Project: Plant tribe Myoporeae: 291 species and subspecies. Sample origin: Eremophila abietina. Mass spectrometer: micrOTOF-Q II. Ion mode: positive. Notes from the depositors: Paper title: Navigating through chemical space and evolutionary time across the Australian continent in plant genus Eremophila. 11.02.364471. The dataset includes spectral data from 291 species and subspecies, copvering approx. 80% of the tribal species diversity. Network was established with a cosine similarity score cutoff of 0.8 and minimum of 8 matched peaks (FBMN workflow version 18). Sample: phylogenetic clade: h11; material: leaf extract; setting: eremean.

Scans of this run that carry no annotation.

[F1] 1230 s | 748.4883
| m/z | rel. int. |
|---|---|
| 299.205 | 86 |
| 315.202 | 85 |
| 317.216 | 262 |
| 335.222 | 125 |
| 347.223 | 632 |
| 348.223 | 132 |
| 365.229 | 88 |
| 379.245 | 291 |
| 380.251 | 86 |
| 397.264 | 83 |
| 713.458 | 999 |
| 714.460 | 390 |
| 715.477 | 107 |
| 748.498 | 90 |

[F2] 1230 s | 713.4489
| m/z | rel. int. |
|---|---|
| 119.088 | 51 |
| 207.103 | 55 |
| 299.197 | 66 |
| 301.205 | 70 |
| 315.196 | 244 |
| 316.202 | 76 |
| 317.202 | 93 |
| 318.281 | 51 |
| 329.202 | 51 |
| 347.219 | 999 |
| 348.218 | 249 |
| 348.269 | 85 |
| 379.251 | 122 |
| 713.452 | 163 |

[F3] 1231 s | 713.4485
| m/z | rel. int. |
|---|---|
| 131.080 | 33 |
| 211.098 | 23 |
| 281.201 | 41 |
| 287.198 | 35 |
| 299.197 | 73 |
| 300.196 | 27 |
| 315.197 | 210 |
| 316.192 | 60 |
| 317.209 | 58 |
| 318.220 | 24 |
| 329.215 | 42 |
| 347.220 | 999 |
| 348.223 | 200 |
| 379.250 | 56 |

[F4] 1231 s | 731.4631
| m/z | rel. int. |
|---|---|
| 299.193 | 105 |
| 315.194 | 153 |
| 317.210 | 207 |
| 335.230 | 94 |
| 347.218 | 999 |
| 348.223 | 296 |
| 349.230 | 103 |
| 365.225 | 130 |
| 379.237 | 130 |
| 380.233 | 98 |
| 397.252 | 99 |
| 713.453 | 477 |
| 714.426 | 147 |
| 714.475 | 242 |

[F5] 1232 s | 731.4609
| m/z | rel. int. |
|---|---|
| 299.194 | 78 |
| 315.194 | 107 |
| 317.208 | 249 |
| 333.197 | 78 |
| 347.221 | 999 |
| 348.232 | 171 |
| 349.232 | 83 |
| 367.248 | 71 |
| 379.247 | 321 |
| 397.259 | 83 |
| 713.468 | 500 |
| 713.544 | 211 |
| 714.473 | 210 |
| 715.464 | 133 |

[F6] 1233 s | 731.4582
| m/z | rel. int. |
|---|---|
| 281.191 | 49 |
| 299.199 | 53 |
| 315.191 | 132 |
| 317.208 | 238 |
| 318.208 | 67 |
| 329.213 | 77 |
| 347.221 | 999 |
| 348.226 | 169 |
| 365.238 | 76 |
| 379.250 | 171 |
| 397.251 | 73 |
| 713.458 | 427 |
| 714.466 | 198 |
| 715.483 | 56 |

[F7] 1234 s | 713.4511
| m/z | rel. int. |
|---|---|
| 133.099 | 22 |
| 269.191 | 37 |
| 287.200 | 25 |
| 297.183 | 39 |
| 299.199 | 79 |
| 315.195 | 232 |
| 316.194 | 46 |
| 317.210 | 97 |
| 319.218 | 20 |
| 329.204 | 107 |
| 347.221 | 999 |
| 348.224 | 254 |
| 379.248 | 106 |
| 713.461 | 188 |

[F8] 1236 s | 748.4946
| m/z | rel. int. |
|---|---|
| 299.200 | 80 |
| 315.192 | 80 |
| 317.212 | 190 |
| 347.221 | 956 |
| 348.223 | 166 |
| 349.232 | 55 |
| 365.232 | 79 |
| 379.246 | 234 |
| 380.253 | 61 |
| 397.255 | 100 |
| 713.457 | 999 |
| 714.468 | 401 |
| 715.458 | 98 |
| 748.504 | 78 |

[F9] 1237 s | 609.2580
| m/z | rel. int. |
|---|---|
| 123.116 | 121 |
| 211.148 | 84 |
| 253.231 | 90 |
| 285.218 | 77 |
| 303.230 | 434 |
| 304.235 | 191 |
| 319.226 | 123 |
| 319.273 | 87 |
| 321.242 | 389 |
| 339.250 | 390 |
| 591.188 | 75 |
| 591.258 | 111 |
| 592.257 | 93 |
| 609.263 | 999 |

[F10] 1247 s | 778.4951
| m/z | rel. int. |
|---|---|
| 315.201 | 166 |
| 345.202 | 257 |
| 347.221 | 970 |
| 348.231 | 211 |
| 349.232 | 179 |
| 365.229 | 273 |
| 367.244 | 228 |
| 377.248 | 190 |
| 379.246 | 546 |
| 397.256 | 528 |
| 711.441 | 239 |
| 743.470 | 999 |
| 744.471 | 599 |
| 761.515 | 151 |

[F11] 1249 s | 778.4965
| m/z | rel. int. |
|---|---|
| 315.191 | 184 |
| 347.221 | 942 |
| 348.224 | 212 |
| 349.232 | 131 |
| 365.231 | 154 |
| 377.235 | 126 |
| 379.248 | 521 |
| 395.251 | 101 |
| 397.260 | 381 |
| 743.476 | 999 |
| 744.465 | 489 |
| 761.473 | 187 |
| 762.483 | 98 |
| 778.506 | 259 |

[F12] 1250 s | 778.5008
| m/z | rel. int. |
|---|---|
| 315.202 | 166 |
| 347.220 | 887 |
| 348.229 | 196 |
| 349.236 | 151 |
| 365.237 | 131 |
| 377.228 | 146 |
| 379.248 | 450 |
| 395.242 | 127 |
| 397.259 | 444 |
| 398.266 | 139 |
| 743.464 | 999 |
| 744.469 | 476 |
| 745.480 | 119 |
| 762.476 | 134 |

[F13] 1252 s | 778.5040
| m/z | rel. int. |
|---|---|
| 315.196 | 242 |
| 347.224 | 966 |
| 348.225 | 198 |
| 349.242 | 358 |
| 365.232 | 232 |
| 367.256 | 191 |
| 379.251 | 798 |
| 395.242 | 166 |
| 397.258 | 560 |
| 743.464 | 999 |
| 744.477 | 364 |
| 745.469 | 226 |
| 761.487 | 181 |
| 778.514 | 370 |

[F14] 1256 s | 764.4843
| m/z | rel. int. |
|---|---|
| 165.124 | 135 |
| 181.092 | 97 |
| 183.137 | 58 |
| 227.084 | 64 |
| 272.218 | 62 |
| 331.208 | 108 |
| 345.210 | 65 |
| 349.231 | 116 |
| 363.218 | 885 |
| 363.309 | 65 |
| 364.220 | 202 |
| 367.258 | 61 |
| 381.227 | 999 |
| 382.225 | 198 |

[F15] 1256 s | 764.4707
| m/z | rel. int. |
|---|---|
| 181.082 | 85 |
| 295.202 | 55 |
| 303.246 | 70 |
| 331.196 | 61 |
| 332.206 | 53 |
| 347.159 | 51 |
| 349.233 | 72 |
| 363.216 | 999 |
| 364.214 | 206 |
| 365.223 | 90 |
| 367.248 | 190 |
| 368.279 | 63 |
| 381.224 | 693 |
| 382.227 | 226 |

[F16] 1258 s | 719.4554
| m/z | rel. int. |
|---|---|
| 110.105 | 64 |
| 197.113 | 66 |
| 229.106 | 52 |
| 299.201 | 54 |
| 303.233 | 66 |
| 317.250 | 75 |
| 319.206 | 70 |
| 339.249 | 70 |
| 347.215 | 153 |
| 351.219 | 80 |
| 353.231 | 999 |
| 354.229 | 199 |
| 685.464 | 66 |
| 685.573 | 59 |

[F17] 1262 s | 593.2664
| m/z | rel. int. |
|---|---|
| 285.214 | 50 |
| 291.179 | 59 |
| 314.217 | 48 |
| 431.475 | 50 |
| 533.261 | 83 |
| 591.240 | 242 |
| 593.267 | 999 |

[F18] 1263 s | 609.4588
| m/z | rel. int. |
|---|---|
| 161.124 | 106 |
| 253.229 | 129 |
| 267.203 | 103 |
| 285.218 | 110 |
| 303.232 | 650 |
| 304.232 | 195 |
| 319.226 | 237 |
| 320.231 | 101 |
| 321.243 | 443 |
| 322.243 | 153 |
| 339.252 | 999 |
| 340.262 | 168 |
| 591.458 | 247 |
| 592.461 | 154 |

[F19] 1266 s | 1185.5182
| m/z | rel. int. |
|---|---|
| 593.277 | 999 |
| 594.274 | 309 |
| 595.281 | 109 |

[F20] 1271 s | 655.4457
| m/z | rel. int. |
|---|---|
| 95.084 | 78 |
| 139.111 | 68 |
| 285.232 | 80 |
| 291.231 | 75 |
| 299.195 | 80 |
| 303.233 | 514 |
| 304.239 | 96 |
| 317.211 | 999 |
| 318.217 | 285 |
| 321.244 | 717 |
| 322.240 | 99 |
| 335.253 | 70 |
| 339.247 | 90 |
| 655.447 | 72 |

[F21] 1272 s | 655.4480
| m/z | rel. int. |
|---|---|
| 123.117 | 56 |
| 149.133 | 46 |
| 285.225 | 101 |
| 291.237 | 52 |
| 299.202 | 57 |
| 303.229 | 410 |
| 304.236 | 66 |
| 317.213 | 999 |
| 318.215 | 306 |
| 319.217 | 47 |
| 319.251 | 41 |
| 321.243 | 609 |
| 322.244 | 252 |
| 335.230 | 40 |

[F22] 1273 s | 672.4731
| m/z | rel. int. |
|---|---|
| 291.229 | 48 |
| 299.200 | 61 |
| 303.229 | 311 |
| 304.235 | 50 |
| 317.212 | 999 |
| 318.216 | 226 |
| 319.218 | 51 |
| 321.245 | 486 |
| 322.240 | 132 |
| 323.248 | 36 |
| 339.253 | 39 |
| 638.445 | 41 |
| 655.465 | 128 |
| 656.435 | 78 |

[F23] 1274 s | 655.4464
| m/z | rel. int. |
|---|---|
| 95.085 | 26 |
| 109.102 | 26 |
| 123.117 | 38 |
| 275.235 | 21 |
| 285.222 | 36 |
| 299.202 | 79 |
| 303.229 | 341 |
| 304.236 | 72 |
| 317.210 | 999 |
| 318.216 | 199 |
| 319.218 | 35 |
| 321.242 | 579 |
| 322.245 | 77 |
| 339.252 | 31 |

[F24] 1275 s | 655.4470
| m/z | rel. int. |
|---|---|
| 109.099 | 22 |
| 123.120 | 32 |
| 281.183 | 29 |
| 285.221 | 46 |
| 291.234 | 31 |
| 299.200 | 47 |
| 303.232 | 376 |
| 304.234 | 83 |
| 317.210 | 999 |
| 318.213 | 218 |
| 319.215 | 22 |
| 321.243 | 533 |
| 322.243 | 110 |
| 339.251 | 29 |

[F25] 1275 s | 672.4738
| m/z | rel. int. |
|---|---|
| 285.220 | 27 |
| 299.200 | 46 |
| 303.228 | 234 |
| 304.233 | 38 |
| 317.211 | 999 |
| 318.215 | 176 |
| 319.215 | 31 |
| 321.242 | 576 |
| 322.243 | 96 |
| 335.220 | 35 |
| 336.210 | 21 |
| 339.256 | 34 |
| 655.454 | 93 |
| 656.452 | 62 |

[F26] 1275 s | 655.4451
| m/z | rel. int. |
|---|---|
| 123.117 | 30 |
| 281.191 | 29 |
| 285.221 | 43 |
| 291.232 | 31 |
| 299.198 | 56 |
| 303.231 | 357 |
| 304.233 | 74 |
| 317.210 | 999 |
| 318.214 | 185 |
| 319.218 | 34 |
| 321.242 | 553 |
| 322.244 | 111 |
| 339.251 | 25 |

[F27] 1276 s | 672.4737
| m/z | rel. int. |
|---|---|
| 123.114 | 49 |
| 285.217 | 55 |
| 291.231 | 41 |
| 299.200 | 89 |
| 303.230 | 234 |
| 304.238 | 70 |
| 317.210 | 999 |
| 318.214 | 301 |
| 319.220 | 77 |
| 321.245 | 739 |
| 322.250 | 145 |
| 339.248 | 46 |
| 655.452 | 186 |
| 656.445 | 68 |

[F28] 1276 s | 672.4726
| m/z | rel. int. |
|---|---|
| 215.160 | 41 |
| 291.229 | 56 |
| 299.208 | 53 |
| 303.231 | 265 |
| 304.240 | 51 |
| 317.211 | 999 |
| 318.213 | 236 |
| 319.218 | 47 |
| 321.241 | 634 |
| 322.241 | 144 |
| 323.248 | 52 |
| 335.219 | 106 |
| 655.460 | 140 |
| 656.452 | 62 |

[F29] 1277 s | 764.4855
| m/z | rel. int. |
|---|---|
| 137.127 | 60 |
| 165.122 | 118 |
| 167.093 | 51 |
| 181.086 | 97 |
| 313.187 | 65 |
| 331.189 | 88 |
| 332.200 | 54 |
| 349.240 | 102 |
| 363.215 | 999 |
| 364.221 | 246 |
| 367.245 | 58 |
| 381.225 | 986 |
| 382.234 | 203 |
| 383.230 | 52 |

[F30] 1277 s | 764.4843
| m/z | rel. int. |
|---|---|
| 137.128 | 90 |
| 165.125 | 129 |
| 181.085 | 72 |
| 183.137 | 43 |
| 313.182 | 55 |
| 331.189 | 82 |
| 345.206 | 71 |
| 349.236 | 82 |
| 363.215 | 844 |
| 364.221 | 207 |
| 367.244 | 57 |
| 368.247 | 52 |
| 381.227 | 999 |
| 382.227 | 334 |
